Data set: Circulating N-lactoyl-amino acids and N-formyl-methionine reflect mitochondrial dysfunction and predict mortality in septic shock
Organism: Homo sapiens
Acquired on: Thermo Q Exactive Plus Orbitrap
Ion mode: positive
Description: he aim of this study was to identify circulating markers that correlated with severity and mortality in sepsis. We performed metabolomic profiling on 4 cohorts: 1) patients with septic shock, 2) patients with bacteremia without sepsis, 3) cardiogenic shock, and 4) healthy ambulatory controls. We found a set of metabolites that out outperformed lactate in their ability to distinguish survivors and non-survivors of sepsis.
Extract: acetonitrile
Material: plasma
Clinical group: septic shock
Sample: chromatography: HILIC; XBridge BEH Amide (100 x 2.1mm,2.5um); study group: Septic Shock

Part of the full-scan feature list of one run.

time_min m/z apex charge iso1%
3.97 196.094 2.2e5 - -
3.97 275.106 2.2e5 - -
3.97 175.071 2.1e5 - -
3.97 238.071 1.2e5 - -
3.97 297.088 1.2e5 - -
3.97 323.197 1.1e5 - -
3.97 158.027 1.1e5 - -
3.97 325.176 7.6e4 - -
3.99 86.096 1.0e6 - -
3.99 73.076 1.8e5 - -
3.99 205.051 1.3e5 - -
3.99 311.147 7.0e4 - -
4.01 522.154 9.0e5 1 24
4.01 260.070 5.3e5 - -
4.01 255.055 2.5e5 - -
4.01 104.992 2.2e5 - -
4.01 403.085 2.0e5 - -
4.01 290.196 7.4e4 - -
4.01 257.100 6.5e4 - -
4.03 176.038 1.3e6 - -
4.03 244.154 7.1e5 1 14
4.03 146.060 6.8e5 1 14
4.03 297.167 3.5e5 - -
4.03 428.301 3.1e5 - -
4.03 475.133 1.9e5 - -
4.03 265.035 1.7e5 - -
4.03 157.975 1.2e5 - -
4.03 264.123 9.2e4 - -
4.05 409.187 1.4e6 1 24
4.05 344.102 6.0e5 - -
4.05 132.081 5.7e5 - -
4.05 273.065 4.1e5 - -
4.05 492.144 3.3e5 - -
4.05 206.095 3.2e5 - -
4.05 462.197 3.2e5 - -
4.05 431.169 3.0e5 - -
4.05 176.128 2.9e5 - -
4.05 157.076 2.6e5 - -
4.05 170.060 2.2e5 - -
4.05 467.152 1.8e5 - -
4.05 517.331 1.6e5 - -
4.05 117.057 1.4e5 - -
4.05 138.055 1.3e5 - -
4.05 189.068 1.2e5 - -
4.05 189.033 1.2e5 - -
4.05 142.065 1.1e5 - -
4.05 158.084 9.4e4 - -
4.05 219.077 8.5e4 - -
4.05 346.223 8.5e4 - -
4.05 380.256 6.8e4 - -
4.07 394.995 9.3e5 1 11
4.07 144.081 7.1e5 1 18
4.07 555.121 4.7e5 - -
4.07 130.065 4.2e5 - -
4.07 560.306 3.9e5 - -
4.07 140.016 2.9e5 - -
4.07 577.103 2.7e5 - -
4.07 416.977 2.0e5 - -
4.07 373.013 1.7e5 - -
4.07 115.039 1.4e5 - -
4.07 515.315 1.1e5 - -
4.07 155.093 9.1e4 - -
4.07 529.294 7.0e4 - -
4.07 97.028 6.7e4 - -
4.09 317.103 1.4e6 - -
4.09 91.054 9.8e5 - -
4.09 516.110 6.9e5 1 25
4.09 611.344 5.3e5 1 51
4.09 125.004 5.3e5 - -
4.09 74.024 3.4e5 - -
4.09 282.028 2.5e5 - -
4.09 268.104 2.0e5 - -
4.09 760.584 1.6e5 1 55
4.09 303.013 1.5e5 - -
4.09 758.569 1.3e5 - -
4.09 621.067 1.1e5 - -
4.09 609.327 9.9e4 - -
4.09 199.180 8.1e4 - -
4.11 167.084 1.2e6 - -
4.11 190.086 6.8e5 - -
4.11 257.074 5.1e5 - -
4.11 207.113 4.4e5 - -
4.11 121.078 4.0e5 - -
4.11 77.038 4.0e5 - -
4.11 198.062 3.7e5 - -
4.11 273.048 3.0e5 - -
4.11 325.162 2.3e5 - -
4.11 148.076 2.0e5 - -
4.11 386.238 1.9e5 - -
4.11 163.086 1.8e5 - -
4.11 174.055 1.7e5 - -
4.11 759.286 1.7e5 - -
4.11 400.171 1.6e5 - -
4.11 102.046 1.6e5 - -
4.11 105.070 1.5e5 - -
4.11 121.065 1.5e5 - -
4.11 760.289 1.5e5 - -
4.11 119.073 1.5e5 - -
4.11 104.062 1.4e5 - -
4.11 74.071 1.4e5 - -
